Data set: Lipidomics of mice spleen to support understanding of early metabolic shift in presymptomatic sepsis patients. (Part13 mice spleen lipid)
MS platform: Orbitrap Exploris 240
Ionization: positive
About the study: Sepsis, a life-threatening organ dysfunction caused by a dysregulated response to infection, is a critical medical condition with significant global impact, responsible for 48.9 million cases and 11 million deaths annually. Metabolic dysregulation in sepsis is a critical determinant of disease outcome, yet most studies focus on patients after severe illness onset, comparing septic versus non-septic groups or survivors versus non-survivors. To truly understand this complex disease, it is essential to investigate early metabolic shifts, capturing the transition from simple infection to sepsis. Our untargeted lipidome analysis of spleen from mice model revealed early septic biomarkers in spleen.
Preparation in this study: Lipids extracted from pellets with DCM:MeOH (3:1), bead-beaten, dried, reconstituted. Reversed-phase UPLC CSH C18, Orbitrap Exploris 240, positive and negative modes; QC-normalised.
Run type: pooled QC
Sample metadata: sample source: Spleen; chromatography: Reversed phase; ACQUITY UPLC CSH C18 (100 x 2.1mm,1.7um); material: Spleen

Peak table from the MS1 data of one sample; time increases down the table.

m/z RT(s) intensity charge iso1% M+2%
221.170 33 2.8e6 2 32 -
362.759 33 2.4e6 2 53 -
241.215 33 1.7e6 2 29 -
441.332 33 1.3e6 - - -
521.335 33 1.3e6 - - -
265.196 33 9.9e5 - - -
315.204 33 8.9e5 - - -
235.185 33 8.1e5 - - -
302.196 33 3.4e6 1 15 -
768.537 33 2.5e6 1 40 -
204.123 33 1.5e6 - - -
256.850 33 1.2e6 3 36 -
469.364 33 9.1e5 1 30 -
239.248 33 7.7e5 - - -
274.188 33 4.9e5 - - -
346.222 34 2.3e6 - - -
585.375 34 1.6e6 - - -
520.333 34 1.4e6 - - -
564.359 34 1.2e6 1 26 -
608.385 34 1.1e6 1 33 -
328.011 34 7.9e5 - - -
293.191 34 7.5e5 - - -
629.401 34 7.1e5 1 43 -
329.013 34 7.0e5 - - -
652.412 34 6.8e5 - - -
696.437 34 5.0e5 1 31 -
230.175 35 4.7e6 - - -
432.280 35 1.8e6 1 17 -
217.105 35 1.6e6 - - -
476.306 35 1.4e6 1 26 -
388.254 35 1.4e6 - - -
344.228 35 1.2e6 - - -
226.952 35 7.6e5 - - -
272.186 35 4.7e6 - - -
526.361 35 4.0e6 2 58 -
244.227 35 1.9e6 - - -
351.243 35 1.7e6 3 58 -
283.175 35 1.1e6 - - -
278.185 35 9.9e5 - - -
434.780 35 8.8e5 - - -
258.206 35 6.9e5 - - -
348.210 36 5.7e6 1 25 -
513.353 36 4.2e6 - - -
460.254 36 2.8e6 - - -
309.127 36 2.7e6 - - -
248.222 36 2.0e6 - - -
347.204 36 1.8e6 - - -
213.139 36 1.7e6 - - -
416.228 36 1.5e6 - - -
513.808 36 6.8e5 - - -
882.568 37 4.5e6 1 49 -
240.080 37 1.8e6 - - -
574.285 37 1.7e6 - - -
227.451 37 1.2e6 - - -
743.432 37 6.3e5 - - -
203.086 37 2.9e6 - - -
358.258 37 2.0e6 - - -
325.222 37 7.3e5 - - -
383.264 37 5.0e5 - - -
583.377 38 7.0e6 2 55 -
389.253 38 2.7e6 3 47 -
327.067 38 1.9e6 - - -
236.024 38 9.6e5 - - -
452.226 38 9.1e5 - - -
219.174 39 1.7e6 1 21 -
292.263 39 1.4e6 - - -
224.084 39 1.3e6 - - -
316.237 39 6.6e5 - - -
641.437 39 6.5e5 - - -
221.074 39 5.3e6 1 13 -
357.215 39 1.8e6 2 54 -
375.210 39 1.7e6 1 33 -
384.296 39 1.5e6 - - -
309.227 39 1.3e6 - - -
334.730 39 9.5e5 - - -
331.209 39 8.3e5 - - -
235.090 39 6.5e5 - - -
429.220 39 5.9e5 - - -
667.950 40 2.0e6 2 62 -
442.337 40 1.0e6 - - -
288.922 40 7.4e5 - - -
226.180 40 5.7e5 - - -
267.149 40 4.9e5 - - -
344.207 41 3.2e6 1 17 -
367.269 41 1.9e6 - - -
724.966 41 1.8e6 2 98 -
483.647 41 1.6e6 - - -
399.070 41 1.5e6 - - -
445.636 41 1.4e6 3 83 -
996.601 41 1.3e6 1 47 -
250.178 41 7.5e5 - - -
401.068 41 7.4e5 - - -
498.804 42 1.9e6 1 25 -
439.101 42 1.9e6 1 21 49
224.128 42 9.3e5 - - -
219.712 42 7.8e5 - - -
228.196 42 7.6e5 - - -
299.062 43 1.9e6 - - -
377.191 43 5.8e5 - - -
613.350 43 5.5e5 - - -
339.054 43 5.3e5 - - -
267.001 43 5.2e6 1 16 46
308.028 43 1.8e6 - - -
421.317 43 1.4e6 - - -
310.026 43 8.7e5 - - -
249.106 43 6.5e5 - - -
263.085 43 6.4e5 - - -
477.380 44 2.2e6 - - -
619.284 44 5.4e6 1 26 -
219.095 44 4.3e6 - - -
587.311 44 2.1e6 - - -
441.208 44 2.1e6 - - -
297.133 44 2.1e6 - - -
463.364 44 2.0e6 - - -
540.362 44 1.9e6 - - -
277.107 44 1.7e6 - - -
297.106 44 1.6e6 - - -
515.301 44 8.9e5 - - -
867.371 45 7.2e6 1 47 -
502.316 45 6.6e6 1 38 -
516.332 45 5.6e6 1 24 -
203.086 45 4.7e6 - - -
851.399 45 4.0e6 1 38 -
446.253 45 3.8e6 1 37 -
736.354 45 3.4e6 1 46 -
473.264 45 2.6e6 - - -
547.279 45 1.5e6 - - -
486.266 45 1.3e6 - - -
483.249 45 1.2e6 - - -
680.291 45 1.2e6 - - -
227.451 45 1.2e6 - - -
472.290 45 1.1e6 - - -
279.123 45 1.0e6 - - -
627.385 45 1.0e6 - - -
223.064 46 3.6e6 - - -
289.191 46 1.7e6 - - -
500.301 46 1.4e6 - - -
514.297 46 1.3e6 - - -
585.338 46 1.1e6 - - -
809.539 46 5.1e5 - - -
476.266 46 5.0e5 - - -
208.072 46 1.8e6 - - -
516.295 46 1.5e6 - - -
499.305 46 1.2e6 - - -
453.187 46 8.1e5 - - -
312.040 46 5.3e5 - - -
530.311 47 1.2e6 - - -
367.105 47 1.1e6 - - -
269.175 47 1.0e6 - - -
458.289 47 9.8e5 - - -
540.029 48 7.4e5 - - -
357.023 48 6.1e5 - - -
602.333 48 6.1e5 - - -
413.073 48 1.4e6 1 36 -
295.101 48 9.1e5 - - -
483.981 48 6.0e5 - - -
390.219 49 4.2e6 1 24 -
219.187 49 2.5e6 - - -
429.227 49 5.4e5 - - -
317.130 49 5.2e5 - - -
373.080 50 1.4e6 1 33 24
436.149 50 1.2e6 1 31 19
288.290 50 1.2e6 - - -
429.047 50 6.5e5 - - -
214.253 50 5.0e5 - - -
335.133 50 6.0e5 1 25 -
472.307 51 9.9e5 - - -
399.217 51 5.0e5 - - -
253.180 51 4.9e5 - - -
533.286 52 7.8e5 1 33 -
578.040 52 7.3e5 3 95 -
307.032 52 5.7e5 1 21 52
470.290 52 3.9e6 1 27 -
452.322 52 9.7e5 1 29 -
414.227 52 9.1e5 - - -
460.197 52 6.8e5 1 27 -
297.082 53 5.7e6 - - -
299.062 53 4.2e6 - - -
225.043 53 3.0e6 - - -
224.062 53 2.1e6 1 10 5
225.060 53 1.8e6 - - -
567.364 53 1.4e6 1 40 6
748.542 53 1.3e6 1 33 14
281.051 53 1.2e6 - - -
298.082 53 1.1e6 - - -
337.075 53 1.0e6 1 28 -
300.061 53 9.1e5 - - -
227.022 53 8.4e5 - - -
399.045 53 8.4e5 1 21 17
299.078 53 7.4e5 1 16 -
792.568 53 7.1e5 1 48 13
339.153 53 6.9e5 1 21 -
248.059 53 6.2e5 - - -
304.300 53 5.4e5 1 18 -
506.267 54 4.7e6 1 31 31
433.178 54 3.7e6 1 23 31
704.516 54 1.7e6 1 41 9
450.204 54 8.4e5 1 25 29
516.332 54 8.1e5 1 45 -
640.895 54 7.6e5 2 49 -
315.093 54 6.8e5 1 29 -
866.556 54 6.6e5 2 82 -
578.708 54 5.8e5 - - -
530.348 54 5.4e5 1 35 -
331.217 54 5.0e5 1 21 -
266.150 54 4.0e6 1 13 -
210.087 54 3.4e6 1 11 -
660.489 54 2.2e6 1 33 9
478.236 54 6.7e5 1 25 30
265.079 54 6.3e5 1 17 -
542.324 54 4.9e5 - - -
616.463 55 2.6e6 1 29 8
572.437 56 2.4e6 1 31 6
350.173 56 6.0e5 1 19 36
528.411 57 2.6e6 1 27 7
850.610 58 5.8e5 1 48 15
484.384 58 2.6e6 1 26 5
806.584 58 9.8e5 1 37 11
492.346 58 6.4e5 2 40 -
440.358 59 2.1e6 1 26 4
302.305 59 7.9e5 1 19 -
762.557 59 1.4e6 1 45 12
447.099 59 1.3e6 1 40 30
503.114 59 7.7e5 1 32 12
470.333 59 5.8e5 2 46 -
718.531 60 2.0e6 1 39 12
396.332 60 1.6e6 1 24 -
429.089 60 1.2e6 1 42 26
372.311 60 8.4e5 1 21 -
878.604 60 7.5e5 1 51 15
448.319 60 5.5e5 2 57 -
379.305 60 5.3e5 1 22 -
494.324 61 2.8e6 1 29 6
674.505 61 2.7e6 1 35 -
834.578 61 1.6e6 1 47 14
442.295 61 1.2e6 1 35 -
425.775 61 6.1e5 2 50 -
790.552 61 2.9e6 1 43 12
850.543 61 1.3e6 1 48 13
352.306 61 6.2e5 1 20 -
633.352 61 5.4e5 1 31 35
293.211 61 4.9e5 1 19 -
746.526 62 4.6e6 1 43 12
630.479 62 2.9e6 1 32 -
416.337 62 6.8e5 - - -
277.216 62 6.1e5 - - -
526.293 63 4.7e6 1 29 -
586.453 63 3.3e6 1 35 -
510.168 63 2.6e6 1 34 20
357.049 63 1.6e6 1 27 -
566.322 63 8.9e5 - - -
487.092 63 7.1e5 - - -
702.500 63 6.4e6 1 40 12
355.284 63 1.3e6 - - -
395.277 63 8.6e5 - - -
781.982 63 7.5e5 - - -
359.029 63 7.5e5 - - -
658.474 64 7.0e6 1 44 9
542.426 64 3.0e6 1 34 -
397.098 64 9.6e5 - - -
375.095 64 8.2e5 - - -
209.102 64 7.3e5 - - -
542.322 64 7.1e5 - - -
208.032 64 6.3e5 - - -
266.999 64 5.0e5 - - -
248.059 65 6.9e6 - - -
282.050 65 5.8e6 - - -
207.032 65 4.7e6 - - -
283.047 65 4.0e6 1 11 -
406.138 65 3.6e6 1 40 24
226.042 65 3.4e6 - - -
227.040 65 3.1e6 - - -
322.077 65 2.6e6 1 25 -
341.109 65 2.6e6 1 23 -
283.031 65 2.6e6 - - -
302.058 65 2.1e6 - - -
203.086 65 2.1e6 - - -
250.038 65 2.1e6 - - -
229.001 65 1.7e6 - - -
393.106 65 1.5e6 - - -
228.022 65 1.3e6 - - -
473.064 65 1.3e6 - - -
209.012 65 9.8e5 - - -
249.058 65 8.0e5 - - -
229.019 65 7.5e5 - - -
672.767 65 6.8e5 - - -
339.093 65 6.7e5 - - -
227.449 65 6.0e5 - - -
478.176 65 5.2e5 - - -
820.600 65 4.9e5 - - -
502.293 65 7.1e6 1 25 -
498.400 65 3.1e6 1 38 -
554.288 65 2.3e6 - - -
570.356 65 2.2e6 1 40 -
448.342 65 1.9e6 1 39 -
448.185 65 1.8e6 1 35 -
443.236 65 1.3e6 - - -
301.076 65 1.1e6 - - -
267.036 65 1.0e6 - - -
420.154 65 8.9e5 - - -
250.056 65 7.2e5 - - -
403.248 65 7.1e5 - - -
549.044 65 6.5e5 - - -
875.092 65 6.4e5 - - -
874.092 65 6.2e5 - - -
776.573 65 5.9e5 - - -
209.030 65 5.2e5 - - -
620.358 66 1.5e6 1 44 -
335.279 66 1.2e6 - - -
570.421 67 7.4e6 1 33 -
454.374 67 3.1e6 1 26 -
564.295 67 1.2e6 1 40 -
732.547 67 8.0e5 - - -
476.337 67 5.0e5 - - -
424.342 67 2.1e6 1 29 -
478.293 67 1.1e6 1 17 -
316.321 67 6.4e5 - - -
442.353 67 5.4e5 - - -
526.395 68 5.0e6 1 28 -
410.348 68 2.3e6 1 21 -
291.253 68 7.3e5 - - -
393.321 68 5.4e5 - - -
530.288 69 3.6e6 1 27 5
688.521 69 9.4e5 1 49 -
528.308 69 8.1e5 1 32 -
482.369 69 2.5e6 1 28 -
349.295 69 1.6e6 1 20 -
644.495 69 1.1e6 1 37 -
400.415 70 1.3e6 1 22 -
366.321 70 8.0e5 1 23 -
438.343 71 1.3e6 1 22 -
600.468 71 1.0e6 1 39 -
546.356 71 3.2e6 1 33 6
305.269 71 6.8e5 1 22 -
556.303 71 5.1e5 1 30 -
556.442 73 1.0e6 1 37 7
539.128 73 6.7e5 1 54 38
449.079 73 5.0e5 1 40 26
512.416 74 1.1e6 1 30 -
282.279 75 2.7e6 1 21 4
521.118 75 1.9e6 1 51 30
300.290 75 1.7e6 1 21 -
561.111 75 5.7e5 1 47 34
468.389 75 1.0e6 1 27 -
556.155 75 8.8e5 1 43 30
732.547 77 6.7e5 1 41 -
424.363 77 7.8e5 1 23 -
330.337 78 6.6e6 1 20 3
284.331 78 2.6e6 1 21 -
688.521 78 1.1e6 1 36 8
492.324 78 5.1e5 1 32 -
572.371 79 2.9e6 1 33 7
548.386 79 1.0e6 1 35 -
293.248 79 5.1e5 1 21 -
644.495 80 1.4e6 1 39 8
363.311 80 5.4e5 1 18 -
482.137 81 2.2e6 1 38 27
584.187 81 1.4e6 1 50 31
539.128 81 6.3e5 - - -
600.468 81 1.9e6 1 38 8
447.099 81 1.9e6 1 42 -
518.322 81 9.1e5 1 26 -
510.168 81 5.6e5 1 44 -
302.305 82 7.8e5 1 20 -
285.221 82 6.6e5 - - -
317.248 82 2.7e6 1 28 -
556.442 82 2.6e6 1 32 -
530.324 82 1.5e6 - - -
357.240 82 7.8e5 1 26 -
357.049 82 7.0e5 1 33 -
431.068 83 6.6e6 1 37 22
494.137 83 2.1e6 - - -
471.060 83 2.0e6 - - -
487.035 83 1.8e6 - - -
415.037 83 1.4e6 1 45 -
309.243 83 1.1e6 - - -
467.106 83 9.9e5 - - -
251.047 83 5.4e5 - - -
426.358 84 5.3e6 1 30 -
512.416 84 3.7e6 - - -
270.316 84 1.6e6 - - -
402.358 84 1.4e6 - - -
511.186 85 6.8e6 1 42 -
250.038 85 4.4e6 - - -
524.202 85 3.3e6 1 46 -
454.293 85 2.8e6 - - -
285.009 85 2.6e6 - - -
449.114 86 7.2e6 1 26 -
226.042 86 6.9e6 - - -
283.030 86 6.8e6 - - -
283.047 86 6.6e6 - - -
375.094 86 5.5e6 1 27 -
341.109 86 5.1e6 1 32 -
322.078 86 4.5e6 - - -
227.040 86 3.7e6 - - -
462.147 86 3.0e6 - - -
359.029 86 2.4e6 - - -
267.036 86 1.6e6 - - -
209.102 86 1.3e6 - - -
249.059 86 1.2e6 - - -
